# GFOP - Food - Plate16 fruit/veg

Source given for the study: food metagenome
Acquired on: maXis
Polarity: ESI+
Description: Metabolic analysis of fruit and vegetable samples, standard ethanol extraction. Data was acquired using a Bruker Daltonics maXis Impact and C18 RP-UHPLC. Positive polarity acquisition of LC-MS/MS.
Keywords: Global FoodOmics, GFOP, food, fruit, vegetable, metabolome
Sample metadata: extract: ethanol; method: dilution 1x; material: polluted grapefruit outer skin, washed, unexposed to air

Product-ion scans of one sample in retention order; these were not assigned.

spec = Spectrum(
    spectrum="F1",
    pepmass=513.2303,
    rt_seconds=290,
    data=[(107.0865, 1.9), (127.0398, 1.7), (137.0566, 2.1), (149.0934, 2.4), (156.0788, 1.7), (179.0719, 6.5), (201.0012, 3.2), (219.0150, 1.8), (221.0808, 2.6), (231.0229, 1.6), (243.0201, 2.3), (391.0984, 12.7), (392.1040, 2.5), (419.1351, 2.1), (439.1971, 7.6), (440.1872, 3.0), (468.2701, 1.7), (511.2297, 2.1), (511.3011, 2.1), (513.2308, 100.0)]
)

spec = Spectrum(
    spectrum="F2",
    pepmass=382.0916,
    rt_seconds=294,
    data=[(98.9755, 35.1), (110.9748, 30.1), (116.9858, 28.4), (124.9911, 21.8), (128.9863, 18.3), (134.9942, 16.7), (140.9857, 30.1), (143.0004, 34.5), (146.9964, 29.5), (152.9874, 26.5), (157.0137, 15.1), (158.9968, 42.9), (161.0108, 16.5), (165.0060, 20.8), (165.0575, 25.9), (170.9959, 17.2), (175.0263, 24.2), (182.9964, 18.3), (189.0067, 17.4), (201.0073, 38.0), (203.0218, 15.9), (219.0176, 38.5), (237.0262, 27.9), (241.0378, 63.9), (243.0227, 16.3), (250.0429, 28.3), (286.0486, 16.2), (328.0522, 26.5), (331.0485, 18.2), (343.0809, 33.3), (346.0678, 19.6), (359.0745, 24.2), (361.0925, 100.0), (362.0976, 19.0), (371.0780, 47.5), (374.0617, 17.4)]
)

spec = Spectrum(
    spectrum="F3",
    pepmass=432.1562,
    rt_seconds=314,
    data=[(120.0787, 6.4), (130.0649, 100.0), (131.0668, 10.0), (142.0671, 3.4), (170.0600, 24.6), (171.0607, 3.2), (188.0711, 3.1), (248.1129, 3.0), (252.1959, 7.3), (253.1994, 2.7), (268.1053, 5.1), (274.0984, 2.4), (292.0990, 2.8), (304.0969, 3.2), (330.0920, 2.7), (331.1053, 4.6), (332.0930, 2.7), (332.1173, 3.8), (345.2175, 10.1), (346.1132, 3.0), (357.0875, 2.7), (359.0775, 4.2), (361.1347, 5.1), (374.1051, 2.8), (374.1453, 3.8), (383.1550, 7.4), (388.1348, 3.5), (389.1211, 6.7), (396.1464, 4.4), (410.1453, 16.6), (411.1430, 2.7), (416.1144, 2.6), (423.1481, 12.8), (423.6512, 7.1), (429.2311, 2.6), (432.1569, 41.7)]
)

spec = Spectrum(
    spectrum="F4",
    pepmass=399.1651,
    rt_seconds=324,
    data=[(81.0698, 2.4), (95.0853, 4.0), (137.1323, 15.7), (140.0337, 2.4), (156.0664, 2.1), (158.0445, 3.0), (165.0555, 2.4), (176.0549, 3.6), (184.0605, 3.3), (188.0554, 2.3), (226.0706, 7.3), (242.0656, 5.2), (244.0812, 11.8), (260.0765, 3.2), (262.0912, 2.8), (310.2009, 3.1), (312.1796, 8.3), (313.1835, 1.7), (327.0866, 21.4), (330.0715, 3.1), (338.1967, 2.6), (342.1101, 16.1), (343.0851, 1.9), (344.0901, 3.6), (345.0970, 7.3), (355.0826, 3.3), (358.0698, 3.8), (359.1147, 3.1), (370.1052, 7.8), (370.2215, 7.7), (371.2275, 1.8), (373.0919, 100.0), (374.0971, 4.4), (380.2076, 4.9), (387.1082, 9.7), (388.1153, 12.7)]
)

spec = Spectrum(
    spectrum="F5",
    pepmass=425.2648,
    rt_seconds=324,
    data=[(95.0849, 9.7), (114.0905, 44.1), (137.1310, 17.5), (232.1702, 18.7), (233.1761, 32.4), (234.1852, 9.9), (250.1789, 17.1), (289.1434, 13.6), (318.1672, 17.1), (320.1799, 16.9), (337.2469, 12.1), (346.2026, 59.7), (348.1818, 24.7), (362.1955, 12.6), (364.2110, 26.3), (365.2167, 9.7), (380.2021, 13.9), (389.0904, 19.0), (390.1886, 25.0), (391.0902, 13.5), (391.1858, 12.2), (392.0948, 58.5), (393.0963, 31.9), (395.0740, 24.8), (396.0723, 9.4), (397.2707, 79.6), (398.2820, 15.5), (399.2874, 8.8), (406.1879, 64.6), (407.1872, 14.1), (408.2014, 100.0), (410.0968, 14.1), (411.1056, 12.0), (422.1477, 8.8), (423.1529, 11.3), (425.2661, 87.1)]
)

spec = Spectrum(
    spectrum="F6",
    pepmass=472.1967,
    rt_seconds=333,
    data=[(137.1319, 14.4), (161.0602, 6.7), (223.1311, 4.4), (231.0309, 5.1), (256.0552, 4.5), (292.1156, 5.2), (306.1321, 8.7), (307.1445, 5.8), (316.1227, 4.5), (341.0887, 42.0), (342.0937, 13.6), (345.0971, 4.4), (353.1716, 4.5), (355.1031, 3.9), (357.0964, 7.3), (371.1093, 5.5), (372.1085, 50.7), (373.1096, 14.8), (375.1507, 4.1), (383.1346, 11.8), (387.1325, 29.8), (388.1357, 8.3), (389.1266, 18.0), (402.1557, 31.0), (403.1494, 12.9), (411.1302, 65.8), (412.1337, 20.2), (414.1519, 3.6), (424.1411, 8.5), (425.1884, 4.3), (442.1486, 100.0), (443.1511, 25.5), (454.1880, 4.5), (457.1735, 51.4), (458.1749, 20.1), (472.1972, 71.3)]
)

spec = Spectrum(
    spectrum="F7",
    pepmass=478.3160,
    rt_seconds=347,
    data=[(137.1322, 3.4), (138.0556, 1.3), (138.0914, 1.6), (154.0496, 30.1), (155.0531, 2.8), (164.0706, 1.5), (180.0646, 3.5), (192.0655, 1.5), (210.0757, 10.6), (211.0794, 1.4), (228.0863, 100.0), (229.0900, 12.1), (230.0889, 1.1), (257.2259, 1.0), (432.2741, 3.2), (433.2790, 1.3), (437.2522, 1.0)]
)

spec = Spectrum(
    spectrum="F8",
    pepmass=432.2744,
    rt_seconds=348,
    data=[(126.0555, 1.6), (138.0548, 3.5), (138.0905, 3.8), (147.1151, 1.2), (154.0495, 58.5), (155.0532, 5.2), (164.0714, 3.1), (166.0855, 1.5), (180.0652, 8.0), (182.0823, 1.7), (188.0559, 1.3), (189.1636, 1.2), (192.0654, 2.3), (210.0760, 16.5), (211.0796, 2.1), (228.0864, 100.0), (229.0892, 12.3), (230.0908, 1.8), (430.2228, 1.6)]
)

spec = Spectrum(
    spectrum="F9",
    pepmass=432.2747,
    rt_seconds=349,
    data=[(126.0548, 1.9), (133.1010, 1.3), (138.0541, 3.7), (138.0910, 3.8), (147.1163, 1.1), (154.0496, 60.5), (155.0528, 5.0), (164.0714, 3.8), (166.0859, 1.5), (180.0648, 6.9), (182.0804, 2.0), (188.0545, 1.2), (192.0659, 2.7), (201.1639, 1.1), (210.0757, 17.8), (211.0802, 2.3), (228.0862, 100.0), (229.0892, 12.0), (230.0925, 1.1), (257.2261, 1.4)]
)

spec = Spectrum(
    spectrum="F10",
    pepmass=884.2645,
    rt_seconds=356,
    data=[(425.0845, 5.1), (440.1081, 10.2), (441.1117, 1.7), (446.1050, 2.5), (454.1184, 1.8), (455.1313, 100.0), (456.1351, 16.3), (457.1375, 2.0), (470.1331, 1.8), (473.1411, 1.6), (653.1708, 3.7), (653.6725, 2.6), (654.1732, 1.3), (660.6815, 3.6), (661.1832, 2.6), (661.6854, 1.2), (668.1935, 18.0), (668.6954, 13.5), (669.1967, 6.5), (669.6983, 2.0)]
)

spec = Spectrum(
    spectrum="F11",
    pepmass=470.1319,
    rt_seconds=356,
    data=[(127.0389, 2.5), (137.1322, 4.9), (223.1315, 2.6), (335.0388, 2.6), (344.0494, 3.1), (374.0630, 2.1), (388.0663, 2.5), (393.0529, 2.9), (394.0559, 3.9), (402.0601, 10.7), (403.1008, 3.0), (408.0548, 2.7), (410.0764, 2.5), (411.0679, 5.5), (416.0562, 5.7), (417.0833, 12.3), (419.0822, 2.3), (422.0811, 4.8), (423.0840, 3.4), (424.0719, 6.6), (425.0687, 6.1), (426.0804, 1.8), (431.0813, 100.0), (431.2607, 2.0), (431.3265, 4.4), (432.0842, 8.4), (433.0744, 5.1), (437.1090, 4.2), (438.5328, 2.3), (439.0941, 22.4), (440.0867, 94.1), (441.0893, 8.1), (446.1057, 17.2), (448.0886, 2.5), (455.1093, 12.8), (463.1206, 1.9)]
)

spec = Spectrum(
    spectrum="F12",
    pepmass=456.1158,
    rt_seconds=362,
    data=[(137.1328, 5.2), (328.0313, 3.6), (337.0410, 6.8), (343.0583, 4.1), (344.0586, 1.8), (358.0786, 1.4), (361.0858, 1.5), (373.0595, 2.5), (386.1023, 1.5), (388.0445, 4.5), (389.0849, 10.8), (390.0911, 1.7), (394.0664, 1.7), (396.0533, 2.3), (402.0315, 1.5), (403.0687, 7.9), (404.1102, 3.3), (408.0654, 4.1), (410.0627, 2.5), (417.0663, 100.0), (417.3031, 1.7), (417.8026, 1.4), (418.0696, 7.0), (419.0736, 1.8), (419.1336, 14.8), (420.1346, 1.7), (423.0779, 1.6), (425.0796, 10.8), (426.0698, 10.3), (432.0883, 12.5), (441.0916, 5.6)]
)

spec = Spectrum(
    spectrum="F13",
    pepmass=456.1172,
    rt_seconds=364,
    data=[(135.1180, 3.1), (137.1322, 10.9), (138.1347, 3.7), (149.1316, 4.3), (223.1335, 4.9), (328.0338, 16.3), (336.0484, 4.1), (337.0410, 27.3), (343.0554, 18.9), (346.0426, 4.4), (352.0709, 3.9), (358.0774, 4.2), (361.0911, 5.0), (374.0501, 4.6), (380.0590, 5.4), (388.0433, 6.6), (389.0555, 4.0), (389.0870, 14.9), (390.0916, 3.2), (394.0458, 5.5), (397.0513, 5.2), (403.0739, 6.6), (404.1039, 4.0), (408.0628, 4.5), (410.0576, 3.0), (417.0655, 100.0), (418.0682, 12.5), (419.1337, 14.9), (420.1404, 3.2), (423.0857, 3.4), (425.0802, 8.2), (426.0653, 10.4), (432.0893, 5.1), (440.1130, 4.1), (441.0983, 6.2), (449.1194, 5.1)]
)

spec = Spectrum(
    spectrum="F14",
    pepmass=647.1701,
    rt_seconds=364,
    data=[(127.0397, 2.7), (137.1303, 7.5), (205.1186, 5.4), (223.1317, 6.1), (241.0717, 4.1), (260.1287, 3.0), (274.2503, 5.8), (307.1069, 3.3), (361.0912, 4.5), (371.0807, 3.0), (386.1089, 3.8), (389.0869, 29.5), (390.0911, 3.2), (404.1082, 19.2), (405.1126, 4.6), (411.0690, 7.4), (417.0640, 5.9), (419.0583, 4.0), (419.1346, 100.0), (420.1378, 20.5), (421.1465, 7.5), (426.0865, 3.8), (441.1144, 27.3), (442.1160, 9.5), (511.1120, 11.2), (644.3301, 2.8), (644.3760, 3.5), (645.3727, 2.7), (645.4088, 3.9)]
)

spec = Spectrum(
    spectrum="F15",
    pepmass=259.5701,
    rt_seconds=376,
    data=[(131.0508, 6.4), (132.0535, 6.9), (135.0430, 11.3), (148.0506, 9.2), (162.0228, 5.3), (167.0180, 10.9), (176.0256, 10.4), (186.0033, 6.3), (187.0339, 4.6), (189.0110, 10.9), (189.0535, 8.2), (190.0189, 23.0), (195.0140, 15.0), (196.0244, 12.1), (197.0279, 5.9), (199.0266, 13.1), (202.0263, 6.8), (203.0123, 7.1), (204.0187, 49.5), (205.0247, 8.7), (209.0045, 8.3), (210.0179, 8.2), (211.0239, 10.2), (212.0179, 5.7), (213.0215, 12.6), (215.0321, 6.8), (216.9978, 4.5), (218.0166, 40.9), (219.0348, 7.0), (224.0365, 15.7), (226.0296, 7.5), (227.0209, 17.7), (228.0461, 7.4), (233.0375, 100.0), (235.0326, 5.0), (242.0422, 49.6)]
)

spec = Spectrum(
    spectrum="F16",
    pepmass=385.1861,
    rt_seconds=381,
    data=[(137.1319, 9.4), (165.0545, 1.7), (177.1288, 1.3), (205.1223, 1.1), (298.0488, 1.0), (313.0718, 1.8), (316.0573, 1.9), (330.0760, 1.1), (331.0813, 9.1), (341.0662, 2.2), (343.0792, 1.0), (344.0544, 2.2), (345.0970, 2.4), (356.0883, 1.4), (359.0760, 100.0), (360.0800, 4.2), (373.0924, 3.5), (374.0992, 13.6)]
)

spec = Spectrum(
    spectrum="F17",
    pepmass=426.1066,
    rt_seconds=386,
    data=[(137.1319, 3.4), (150.0862, 3.2), (188.0714, 3.5), (314.2822, 4.6), (330.0320, 3.1), (331.0799, 4.5), (333.0766, 3.8), (344.0380, 4.5), (357.0417, 4.8), (358.0360, 10.4), (359.0762, 11.6), (372.0331, 3.5), (373.0578, 8.6), (378.0517, 6.6), (380.0502, 7.2), (386.0616, 5.7), (387.0547, 100.0), (388.0574, 8.9), (389.1215, 5.6), (393.0606, 3.1), (393.0905, 3.6), (395.0680, 11.7), (396.0587, 21.1), (402.0780, 8.1), (411.0863, 3.4), (423.2349, 16.8), (423.3657, 5.0), (424.2307, 4.1)]
)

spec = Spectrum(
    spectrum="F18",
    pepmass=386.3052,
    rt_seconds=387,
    data=[(135.0441, 1.0), (298.0467, 5.2), (300.2689, 5.7), (301.0337, 1.2), (301.2716, 1.3), (313.0706, 7.7), (316.0581, 8.6), (331.0811, 26.9), (332.0844, 2.5), (341.0654, 8.5), (344.0529, 3.9), (356.0885, 4.0), (359.0761, 100.0), (360.0797, 11.0), (374.0996, 14.4), (375.1035, 1.6), (386.3056, 16.7)]
)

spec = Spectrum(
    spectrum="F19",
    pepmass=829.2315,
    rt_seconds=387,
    data=[(381.0576, 5.0), (389.1215, 2.2), (396.0810, 9.3), (397.0847, 1.7), (411.1050, 100.0), (412.1087, 24.1), (413.1107, 3.9), (429.1157, 2.0), (441.1150, 20.5), (442.1186, 5.0), (443.1222, 1.1)]
)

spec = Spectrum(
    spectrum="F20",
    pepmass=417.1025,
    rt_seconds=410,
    data=[(81.0682, 4.2), (95.0847, 4.9), (105.0713, 4.5), (113.0610, 6.5), (119.0839, 3.4), (133.0650, 100.0), (134.0668, 15.2), (137.1308, 12.6), (145.0306, 3.4), (151.0738, 6.3), (161.0252, 3.4), (161.1335, 11.2), (173.0211, 7.5), (179.1428, 12.8), (189.0189, 5.4), (197.1530, 3.7), (201.0184, 26.1), (202.0213, 4.6), (217.0140, 66.5), (218.0166, 7.8), (219.0289, 33.6), (220.0332, 4.1), (231.0282, 5.0), (241.0767, 3.8), (259.0563, 3.4), (285.0736, 9.2), (303.0906, 3.4), (343.0796, 4.8), (359.0659, 4.2), (361.0889, 9.1), (371.0785, 5.6), (386.0998, 3.8), (387.0543, 3.8), (389.0881, 57.2), (390.0913, 11.7), (404.1093, 11.4)]
)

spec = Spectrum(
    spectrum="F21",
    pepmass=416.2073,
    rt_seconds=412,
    data=[(69.0710, 6.0), (105.0698, 7.3), (131.0730, 4.1), (133.0651, 89.3), (134.0697, 9.5), (137.1312, 4.6), (151.0748, 5.2), (161.0300, 4.9), (161.1348, 4.5), (173.0238, 6.9), (179.1429, 5.9), (189.0153, 8.1), (201.0190, 21.8), (202.0234, 3.9), (203.0297, 4.1), (214.1572, 4.0), (215.0347, 5.2), (217.0144, 38.9), (218.0187, 9.0), (219.0275, 27.1), (220.0299, 5.2), (229.0134, 4.6), (243.0654, 4.4), (244.1734, 5.0), (285.0767, 7.6), (303.0856, 4.5), (328.0556, 5.0), (346.0662, 6.2), (361.0892, 20.9), (371.0733, 8.2), (374.0663, 5.6), (386.1029, 7.2), (389.0881, 100.0), (390.0861, 11.6), (404.1092, 15.9), (414.3319, 13.5)]
)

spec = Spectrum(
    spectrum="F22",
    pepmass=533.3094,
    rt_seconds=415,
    data=[(81.0695, 4.4), (109.1022, 5.0), (121.1045, 4.2), (135.1141, 6.3), (137.1310, 22.1), (163.1495, 3.8), (203.0365, 7.9), (205.1244, 6.6), (223.1286, 7.6), (287.0947, 20.7), (357.1075, 3.8), (381.1903, 34.4), (382.1866, 5.9), (530.4049, 28.5), (531.2985, 7.8), (531.3998, 9.6), (533.3110, 100.0)]
)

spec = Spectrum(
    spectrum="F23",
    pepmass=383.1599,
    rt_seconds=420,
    data=[(81.0705, 4.4), (95.0868, 3.8), (98.9758, 4.5), (107.0863, 2.6), (133.0646, 2.1), (134.0599, 100.0), (135.0612, 10.6), (137.1333, 17.3), (138.1349, 2.2), (139.0083, 2.0), (145.0636, 10.0), (146.0641, 2.3), (152.0696, 6.0), (159.0750, 2.1), (161.0948, 8.1), (171.0762, 2.0), (172.1135, 2.1), (175.0257, 2.1), (177.1290, 3.7), (187.0752, 16.8), (188.0798, 3.9), (200.1065, 3.4), (205.1232, 3.1), (218.1169, 6.6), (223.1381, 2.5), (271.1151, 2.0), (295.1191, 2.4), (357.1224, 4.2)]
)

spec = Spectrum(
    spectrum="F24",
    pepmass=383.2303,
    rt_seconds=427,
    data=[(81.0697, 8.8), (116.0522, 3.7), (134.0596, 100.0), (135.0636, 5.7), (137.1304, 12.4), (140.0321, 3.9), (152.0713, 4.4), (166.0519, 4.2), (177.0079, 3.7), (178.0526, 5.4), (189.0934, 8.2), (225.0858, 5.4), (228.1226, 4.3), (240.1939, 3.3), (295.1299, 3.2), (350.1954, 4.0), (351.1999, 3.4)]
)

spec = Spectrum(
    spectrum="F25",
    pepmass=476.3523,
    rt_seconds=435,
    data=[(121.0646, 1.8), (137.1349, 1.8), (145.1013, 1.1), (152.1038, 1.4), (210.1298, 1.1), (278.1917, 1.3), (292.2025, 1.5), (306.2226, 2.9), (390.2568, 1.6), (390.3146, 30.9), (391.2426, 1.3), (391.3200, 12.0), (392.3188, 1.7), (473.3474, 5.0), (474.3232, 2.3), (476.3519, 100.0)]
)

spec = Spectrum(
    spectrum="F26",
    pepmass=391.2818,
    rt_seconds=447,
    data=[(155.0087, 1.5), (298.0491, 3.4), (313.0708, 7.1), (316.0587, 5.1), (331.0793, 15.7), (332.0881, 2.7), (341.0659, 7.0), (344.0500, 1.5), (356.0907, 2.1), (359.0764, 65.1), (360.0797, 11.6), (361.0873, 1.9), (374.0975, 7.7), (375.0995, 2.8), (389.1237, 21.1), (391.2818, 100.0)]
)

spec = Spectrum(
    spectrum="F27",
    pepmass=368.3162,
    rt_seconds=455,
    data=[(70.0643, 6.4), (81.0693, 4.2), (88.0765, 29.8), (95.0866, 6.2), (106.0854, 100.0), (109.0994, 4.9), (307.2639, 17.0), (340.3008, 7.0), (350.3026, 24.7), (351.3098, 4.6), (366.3136, 6.4)]
)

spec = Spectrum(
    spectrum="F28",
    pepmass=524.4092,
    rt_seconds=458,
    data=[(104.1089, 11.3), (109.0994, 3.6), (135.0441, 5.4), (184.0729, 39.1), (188.0699, 4.9), (240.1956, 3.9), (324.1985, 5.2), (332.2227, 3.9), (340.2976, 14.7), (341.3080, 4.8), (438.3669, 17.1), (439.3826, 4.3), (506.3587, 4.6), (521.3049, 5.5), (522.4030, 3.9), (522.5872, 3.6), (524.4102, 100.0)]
)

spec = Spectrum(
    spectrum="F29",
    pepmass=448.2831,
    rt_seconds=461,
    data=[(137.1339, 37.5), (173.1323, 16.3), (232.1702, 18.0), (330.2795, 100.0), (331.2841, 23.5), (368.2951, 19.7), (386.3038, 16.1), (404.3192, 18.0), (405.2971, 40.3), (445.3365, 38.4), (446.3394, 16.7)]
)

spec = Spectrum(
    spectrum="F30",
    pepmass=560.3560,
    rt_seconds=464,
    data=[(89.0584, 4.2), (109.0238, 6.0), (112.0770, 4.1), (114.0916, 9.7), (131.1159, 3.0), (133.0827, 5.9), (137.1325, 4.7), (173.1300, 6.5), (246.1817, 6.5), (262.1744, 5.1), (264.1943, 4.1), (267.2431, 10.9), (286.1767, 31.4), (287.1833, 4.5), (304.1862, 3.3), (356.2925, 13.6), (372.2326, 3.1), (375.2682, 5.4), (384.2887, 10.8), (393.2756, 6.2), (402.3360, 5.6), (403.3414, 4.0), (424.3177, 10.6), (440.3167, 3.2), (442.3282, 20.7), (443.3330, 7.2), (452.3137, 100.0), (453.3179, 28.7), (454.3190, 6.6), (470.3244, 90.4), (471.3277, 30.9), (472.3354, 3.0), (475.3894, 11.3), (557.4791, 3.6), (558.4052, 3.2), (560.3575, 28.2)]
)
